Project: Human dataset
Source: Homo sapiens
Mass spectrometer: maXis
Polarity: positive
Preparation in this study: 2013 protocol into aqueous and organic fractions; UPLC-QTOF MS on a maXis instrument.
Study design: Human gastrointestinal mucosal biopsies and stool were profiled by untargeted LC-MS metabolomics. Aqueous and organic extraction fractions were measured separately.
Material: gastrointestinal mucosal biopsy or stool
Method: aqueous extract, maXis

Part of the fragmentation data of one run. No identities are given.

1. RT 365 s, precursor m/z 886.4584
120.080=36, 129.101=44, 136.075=36
159.094=22, 171.149=18, 199.144=19
199.180=86, 200.183=17, 213.085=19
213.156=18, 216.101=15, 226.155=22
227.174=100, 228.176=15, 235.144=18
256.143=13, 326.241=60, 327.245=19
425.309=15, 471.323=23, 578.311=14
588.372=16

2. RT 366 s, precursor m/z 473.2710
127.006=5, 129.103=5, 133.076=5
144.985=8, 148.973=5, 151.062=6
186.987=6, 192.956=5, 211.923=5
239.037=5, 308.192=5, 333.263=7
337.202=5, 341.239=7, 358.915=5
387.231=12, 404.371=6, 405.427=6
415.265=16, 424.264=5, 452.786=6
473.270=100

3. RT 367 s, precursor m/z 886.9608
110.072=52, 120.080=94, 129.102=100
130.066=59, 136.075=81, 157.108=30
159.090=59, 169.096=31, 195.110=35
197.123=39, 199.179=49, 212.103=40
213.086=31, 215.138=48, 227.172=79
238.123=35, 245.072=35, 280.164=30
349.196=34, 410.198=37, 610.331=31
641.322=40

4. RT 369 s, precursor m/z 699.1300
110.071=57, 120.080=47, 129.100=59
130.105=18, 136.075=26, 155.118=18
169.097=44, 192.074=19, 201.085=19
201.123=50, 209.094=22, 224.155=18
226.119=23, 243.134=19, 251.147=19
280.141=100, 281.144=18, 365.227=21
397.177=19, 451.236=18, 547.314=22
638.392=19

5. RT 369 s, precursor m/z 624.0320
393.970=4, 413.975=2, 415.971=2
455.986=3, 475.993=3, 477.988=5
540.005=14, 558.015=4, 622.030=100
624.033=3

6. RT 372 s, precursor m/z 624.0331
393.970=3, 455.986=2, 475.993=2
477.988=4, 540.005=11, 558.016=4
622.029=100, 624.030=2

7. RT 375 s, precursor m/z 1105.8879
110.070=26, 120.081=39, 129.103=65
136.077=34, 141.098=16, 159.091=27
183.118=22, 197.123=16, 199.179=43
226.154=23, 227.175=100, 244.161=25
284.125=24, 285.132=20, 326.241=69
327.240=24, 397.321=21, 425.310=31
464.735=16, 475.291=22, 546.267=19
928.445=19

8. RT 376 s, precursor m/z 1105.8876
110.069=33, 120.081=39, 129.102=100
136.077=43, 159.096=23, 183.112=22
201.124=25, 214.113=24, 215.137=21
227.174=51, 229.119=23, 230.108=20
265.124=21, 326.244=28, 384.239=20
413.225=24, 501.268=20, 622.028=29
759.375=23, 859.451=23, 887.501=25
888.497=23

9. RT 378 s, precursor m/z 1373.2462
120.080=38, 121.084=16, 129.102=14
153.101=43, 186.121=21, 201.104=61
229.100=100, 233.164=15, 237.126=20
341.143=33, 376.169=66, 377.171=35
454.229=16, 461.257=29, 462.258=14
489.254=36, 490.257=15, 585.264=18
588.319=18, 754.907=15, 769.419=15
1016.511=14

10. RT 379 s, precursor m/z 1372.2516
120.082=26, 136.079=18, 153.101=36
186.125=21, 201.105=98, 212.105=16
213.086=19, 229.099=81, 287.167=27
313.149=15, 330.165=19, 341.144=42
376.168=100, 377.172=19, 427.197=18
461.258=28, 489.252=75, 490.259=23
588.319=30, 763.904=17, 764.405=17
803.412=23

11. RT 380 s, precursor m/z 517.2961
169.920=3, 174.068=3, 185.097=3
213.980=4, 230.126=3, 230.195=2
235.870=3, 269.186=2, 286.114=3
294.177=4, 312.042=3, 333.024=2
367.179=2, 387.229=4, 403.740=2
428.838=3, 443.044=3, 459.196=2
459.291=13, 460.295=7, 512.543=3
517.297=100

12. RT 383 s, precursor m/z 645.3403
110.069=26, 120.080=53, 129.102=48
136.073=51, 137.080=24, 159.090=23
166.085=40, 171.149=30, 199.144=21
199.179=100, 200.184=32, 213.157=21
217.132=20, 227.175=64, 228.178=23
235.144=22, 240.141=21, 253.120=24
261.122=20, 263.134=35, 284.133=22
489.311=21
